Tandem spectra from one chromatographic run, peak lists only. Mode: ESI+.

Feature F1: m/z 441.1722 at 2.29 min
Vs (>50%)	441.174
M (5-20%)	185.041, 193.080, 113.021, 91.054, 117.071, 327.157, 137.066, 247.077, 257.081, 296.008, 123.042, 213.098, 244.090

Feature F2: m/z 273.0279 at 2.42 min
Vs (>50%)	108.044
S (20-50%)	92.049, 156.011
M (5-20%)	109.046, 158.006, 93.052, 110.060, 111.079
W (<5%)	120.054, 116.027, 137.061, 184.072, 115.018, 257.096

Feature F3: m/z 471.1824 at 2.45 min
Vs (>50%)	471.184, 234.084
M (5-20%)	232.068, 185.044, 283.146, 277.100, 259.078, 468.196, 441.168, 440.165, 469.241, 163.074, 81.033, 140.040

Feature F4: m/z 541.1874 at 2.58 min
Vs (>50%)	541.189
S (20-50%)	219.101, 329.085, 297.167, 181.049, 235.092, 151.040
M (5-20%)	479.190, 199.056, 328.098, 267.162, 299.155, 483.192, 331.088

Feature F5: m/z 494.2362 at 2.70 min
Vs (>50%)	279.137
S (20-50%)	211.075, 237.089, 225.089, 280.141, 297.152
M (5-20%)	277.123, 213.088, 226.093, 251.123, 211.046, 253.092, 241.086, 185.078

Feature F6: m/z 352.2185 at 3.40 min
Vs (>50%)	235.094, 333.204, 352.216
S (20-50%)	334.200, 293.173, 333.157, 201.120, 277.109, 109.026, 84.047, 93.029, 177.223, 121.058, 220.126

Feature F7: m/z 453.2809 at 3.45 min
Vs (>50%)	453.282
M (5-20%)	451.263, 131.080, 151.115, 251.093, 207.097
W (<5%)	254.113, 235.102, 337.157, 167.078, 395.253, 177.103, 295.155, 97.071

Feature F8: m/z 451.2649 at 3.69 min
Vs (>50%)	451.266
S (20-50%)	449.251
M (5-20%)	433.257, 335.179, 251.125, 267.152, 435.284, 125.098, 449.203, 291.197, 353.185, 329.217, 207.091, 289.154

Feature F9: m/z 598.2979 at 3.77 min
Vs (>50%)	184.073
S (20-50%)	595.348
M (5-20%)	185.076, 403.068, 598.300, 596.343, 145.071, 171.118, 269.079, 352.068, 107.041, 160.097, 177.063, 187.070

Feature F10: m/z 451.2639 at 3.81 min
Vs (>50%)	451.265, 449.251
S (20-50%)	335.186
M (5-20%)	434.271, 227.123, 433.253, 101.059, 225.109, 133.097, 277.143, 431.237, 393.190, 263.127, 264.140

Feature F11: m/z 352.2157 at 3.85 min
Vs (>50%)	352.215
S (20-50%)	333.200, 149.089, 320.117, 94.071, 121.102, 150.064, 152.071, 105.066, 147.117, 181.082, 202.112, 151.159, 189.112

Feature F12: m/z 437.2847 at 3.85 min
Vs (>50%)	437.284
S (20-50%)	435.262, 377.228, 435.243
M (5-20%)	419.277, 166.081, 195.062, 335.175, 135.079, 245.083, 302.916, 107.046, 215.094, 217.076

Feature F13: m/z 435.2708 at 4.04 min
Vs (>50%)	435.272
M (5-20%)	433.259, 83.088, 335.180, 319.151, 377.234, 97.101, 417.264, 151.111, 263.080, 419.279, 433.216, 281.071, 127.078

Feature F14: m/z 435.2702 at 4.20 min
Vs (>50%)	435.269
S (20-50%)	433.253, 417.259
M (5-20%)	433.219, 192.131, 81.070, 373.177, 229.022, 325.110, 347.194, 377.228, 121.104, 133.066, 293.118

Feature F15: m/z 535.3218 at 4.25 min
Vs (>50%)	535.322
S (20-50%)	419.236, 533.309, 519.327, 533.271, 335.177
M (5-20%)	191.108, 161.094, 123.040, 533.346, 207.099, 435.233, 188.080, 477.286

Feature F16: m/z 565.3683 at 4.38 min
Vs (>50%)	565.370, 563.354
M (5-20%)	189.114, 247.086, 279.155, 545.340, 83.055, 339.203, 563.734, 107.049, 207.100, 129.104, 187.140, 298.146

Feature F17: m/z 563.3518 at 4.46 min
Vs (>50%)	563.352
M (5-20%)	561.337, 209.108, 125.094, 449.287, 447.271, 109.101, 471.338, 140.074, 507.319, 172.112, 196.119, 149.093, 211.132

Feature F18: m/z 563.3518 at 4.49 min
Vs (>50%)	563.353, 561.336
S (20-50%)	167.101, 447.268, 123.082, 545.302, 335.181, 267.161, 289.141, 379.211, 228.140, 449.282, 105.072
M (5-20%)	253.142

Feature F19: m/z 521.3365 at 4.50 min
Vs (>50%)	521.342
S (20-50%)	519.290, 519.324
M (5-20%)	151.109, 199.108, 503.325, 175.114, 431.272, 96.091, 174.139, 290.219, 79.053, 317.184, 405.211

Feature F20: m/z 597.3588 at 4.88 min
Vs (>50%)	597.357
M (5-20%)	595.347, 164.114, 477.279, 353.231, 581.359, 203.016, 81.063, 237.115, 509.370, 131.089, 150.095, 193.099, 209.114

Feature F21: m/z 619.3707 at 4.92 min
Vs (>50%)	540.005
S (20-50%)	477.988, 558.017, 455.986, 619.376, 415.974
M (5-20%)	475.993, 413.977, 393.967, 227.126, 289.948, 331.953, 616.317, 617.373

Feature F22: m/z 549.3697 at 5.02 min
Vs (>50%)	549.375
S (20-50%)	125.097, 387.239, 171.103, 227.124
M (5-20%)	245.140, 217.145, 153.092, 189.111, 547.360, 267.197, 296.186, 431.262, 97.101

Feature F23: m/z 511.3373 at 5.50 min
Vs (>50%)	511.338
M (5-20%)	123.040, 366.895, 209.146, 112.087, 281.134, 119.084, 135.076, 146.049, 205.122, 292.847, 109.101, 349.145, 110.068

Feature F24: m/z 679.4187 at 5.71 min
Vs (>50%)	679.415
M (5-20%)	245.140, 125.094, 227.122, 676.370, 297.219, 167.106, 677.398, 275.206, 353.142, 593.359, 492.293, 339.677, 351.221

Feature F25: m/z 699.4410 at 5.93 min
Vs (>50%)	699.443
M (5-20%)	697.420, 519.338, 227.129, 696.470, 145.101, 317.142, 109.103, 109.026, 175.114, 455.158
W (<5%)	151.037, 207.097, 241.149

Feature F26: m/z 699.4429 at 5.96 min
Vs (>50%)	699.446
M (5-20%)	697.417, 149.102, 605.417, 408.290, 323.164, 606.423, 123.081, 249.103, 293.096, 401.203, 123.122, 306.216, 201.097

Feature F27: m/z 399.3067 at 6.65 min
Vs (>50%)	399.306
S (20-50%)	309.277
M (5-20%)	310.281
W (<5%)	311.287, 109.096, 213.177, 95.088, 161.137, 97.095, 133.971, 237.213, 310.215, 387.046, 215.185

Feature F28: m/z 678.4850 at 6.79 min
Vs (>50%)	678.483, 184.075
S (20-50%)	123.082, 640.404
M (5-20%)	181.131, 433.317, 323.232, 170.036, 383.197, 409.214, 221.118, 536.317, 223.154, 379.355

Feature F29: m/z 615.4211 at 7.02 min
Vs (>50%)	615.421
M (5-20%)	613.286, 435.347, 558.371, 321.166, 317.168, 419.335, 163.146, 121.108, 93.070, 195.134, 244.187, 613.420, 187.111

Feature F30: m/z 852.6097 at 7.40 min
Vs (>50%)	852.609
W (<5%)	850.565, 227.128, 849.580, 173.157, 849.459, 184.074, 848.554, 849.518, 143.104, 140.071, 833.601, 391.691, 516.288

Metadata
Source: Homo sapiens
MS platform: maXis
Study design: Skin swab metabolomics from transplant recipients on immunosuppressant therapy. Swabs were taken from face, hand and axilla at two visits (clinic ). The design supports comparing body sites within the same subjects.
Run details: extract: methanol 100%; treatment: immunosuppressant therapy after organ transplant; time: lab visit; side: Left; material: face skin swab; method: reverse phase C18, ESI positive, maXis Impact HD; clinical group: transplant recipients, chronic illness
Title: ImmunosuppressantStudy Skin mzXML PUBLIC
